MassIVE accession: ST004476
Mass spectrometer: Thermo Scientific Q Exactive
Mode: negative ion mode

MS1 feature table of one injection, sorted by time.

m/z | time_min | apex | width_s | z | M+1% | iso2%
128.072 | 9.75 | 2.3e5 | 30 | - | - | -
101.024 | 9.78 | 4.4e5 | 2 | - | - | -
136.863 | 9.78 | 1.3e5 | 44 | - | - | -
114.936 | 9.78 | 1.7e5 | 24 | - | - | -
141.070 | 9.79 | 1.3e5 | 14 | - | - | -
143.991 | 9.82 | 1.2e5 | 82 | - | - | -
125.900 | 9.83 | 2.6e5 | 7 | - | - | -
101.024 | 9.84 | 4.7e5 | 61 | - | - | -
124.984 | 9.84 | 3.8e5 | 19 | - | - | -
126.905 | 9.85 | 3.2e5 | 2 | - | - | -
129.033 | 9.85 | 1.3e5 | 11 | - | - | -
123.989 | 9.86 | 4.4e5 | 91 | - | - | -
130.042 | 9.86 | 1.7e5 | 2 | - | - | -
125.900 | 9.87 | 2.3e5 | 2 | - | - | -
124.984 | 9.88 | 4.3e5 | 4 | - | - | -
141.071 | 9.88 | 1.4e5 | 5 | - | - | -
227.038 | 9.88 | 2.0e5 | 7 | - | - | -
72.009 | 9.90 | 2.5e5 | 11 | - | - | -
283.078 | 9.90 | 1.6e5 | 26 | - | - | -
140.963 | 9.91 | 1.4e5 | 5 | - | - | -
125.900 | 9.91 | 2.2e5 | 5 | - | - | -
117.004 | 9.91 | 1.1e5 | 18 | - | - | -
124.984 | 9.92 | 3.2e5 | 2 | - | - | -
130.135 | 9.93 | 7.5e5 | 5 | 1 | 7 | -
141.070 | 9.93 | 1.4e5 | 7 | - | - | -
129.033 | 9.96 | 1.3e5 | 5 | - | - | -
124.984 | 9.97 | 1.8e5 | 12 | - | - | -
247.166 | 9.98 | 1.3e5 | 13 | - | - | -
129.033 | 10.00 | 1.1e5 | 2 | - | - | -
125.900 | 10.01 | 2.1e5 | 9 | - | - | -
230.046 | 10.02 | 1.8e5 | 25 | - | - | -
141.071 | 10.05 | 1.4e5 | 2 | - | - | -
130.136 | 10.06 | 2.9e5 | 2 | 1 | 7 | -
130.041 | 10.07 | 3.0e5 | 7 | - | - | -
290.055 | 10.07 | 1.2e5 | 24 | - | - | -
162.077 | 10.07 | 1.1e5 | 32 | - | - | -
150.039 | 10.09 | 3.8e5 | 28 | - | - | -
130.134 | 10.09 | 2.8e5 | 1 | - | - | -
130.038 | 10.09 | 2.3e5 | 4 | - | - | -
141.070 | 10.09 | 1.2e5 | 1 | - | - | -
141.070 | 10.12 | 1.5e5 | 8 | - | - | -
125.900 | 10.13 | 1.8e5 | 7 | - | - | -
116.072 | 10.17 | 1.4e5 | 25 | - | - | -
146.046 | 10.17 | 2.3e5 | 20 | - | - | -
96.970 | 10.19 | 4.1e5 | 53 | - | - | -
117.004 | 10.20 | 1.2e5 | 5 | - | - | -
234.976 | 10.20 | 2.9e5 | 46 | - | - | -
87.020 | 10.20 | 1.2e5 | 37 | - | - | -
152.048 | 10.21 | 1.3e5 | 27 | - | - | -
140.964 | 10.22 | 1.5e5 | 19 | - | - | -
178.072 | 10.23 | 4.1e5 | 24 | - | - | -
236.971 | 10.24 | 1.1e5 | 43 | - | - | -
102.056 | 10.25 | 2.3e5 | 24 | - | - | -
141.071 | 10.25 | 1.5e5 | 6 | - | - | -
179.067 | 10.25 | 2.2e5 | 25 | - | - | -
125.900 | 10.27 | 1.5e5 | 10 | - | - | -
140.962 | 10.29 | 1.5e5 | 6 | - | - | -
142.020 | 10.33 | 7.9e5 | 44 | - | - | -
204.000 | 10.33 | 1.4e5 | 39 | - | - | -
156.991 | 10.34 | 5.9e5 | 36 | 1 | 6 | -
115.004 | 10.34 | 3.1e5 | 7 | - | - | -
92.975 | 10.34 | 5.0e5 | 137 | - | - | -
141.071 | 10.35 | 1.5e5 | 5 | - | - | -
223.020 | 10.35 | 1.4e5 | 58 | - | - | -
179.038 | 10.36 | 4.6e5 | 3 | - | - | -
129.032 | 10.36 | 1.1e5 | 4 | - | - | -
283.028 | 10.37 | 2.2e5 | 33 | 1 | 15 | -
140.963 | 10.37 | 1.5e5 | 5 | - | - | -
176.980 | 10.38 | 1.1e5 | 41 | - | - | -
203.029 | 10.38 | 2.0e5 | 38 | - | - | -
209.949 | 10.41 | 1.6e5 | 5 | 1 | 11 | 14
179.038 | 10.42 | 4.6e5 | 1 | - | - | -
125.900 | 10.42 | 1.8e5 | 2 | - | - | -
160.015 | 10.44 | 1.2e5 | 33 | - | - | -
199.038 | 10.45 | 1.6e5 | 7 | - | - | -
527.134 | 10.45 | 3.3e5 | 9 | 1 | 26 | -
174.992 | 10.45 | 2.2e5 | 38 | - | - | -
144.030 | 10.46 | 1.5e5 | 30 | - | - | -
129.019 | 10.46 | 1.4e5 | 7 | - | - | -
159.015 | 10.47 | 9.4e5 | 31 | - | - | -
322.069 | 10.47 | 1.9e5 | 6 | - | - | -
254.015 | 10.47 | 1.8e5 | 13 | - | - | -
259.073 | 10.47 | 1.6e5 | 6 | - | - | -
359.026 | 10.47 | 1.4e5 | 6 | - | - | -
161.012 | 10.48 | 1.5e5 | 11 | - | - | -
235.953 | 10.48 | 1.2e5 | 12 | - | - | -
188.076 | 10.49 | 2.2e5 | 5 | - | - | -
199.969 | 10.49 | 1.6e5 | 8 | - | - | -
144.975 | 10.49 | 1.3e5 | 8 | - | - | -
117.004 | 10.49 | 2.9e5 | 11 | - | - | -
196.061 | 10.50 | 6.2e5 | 9 | 1 | 10 | -
105.019 | 10.50 | 5.7e5 | 8 | - | - | -
196.073 | 10.50 | 1.7e5 | 5 | - | - | -
231.098 | 10.51 | 7.3e5 | 5 | - | - | -
306.040 | 10.51 | 5.6e5 | 5 | - | - | -
116.035 | 10.51 | 3.4e5 | 7 | - | - | -
279.094 | 10.51 | 2.6e5 | 5 | - | - | -
250.068 | 10.51 | 2.3e5 | 6 | - | - | -
100.986 | 10.51 | 2.1e5 | 10 | - | - | -
173.093 | 10.51 | 2.0e5 | 5 | - | - | -
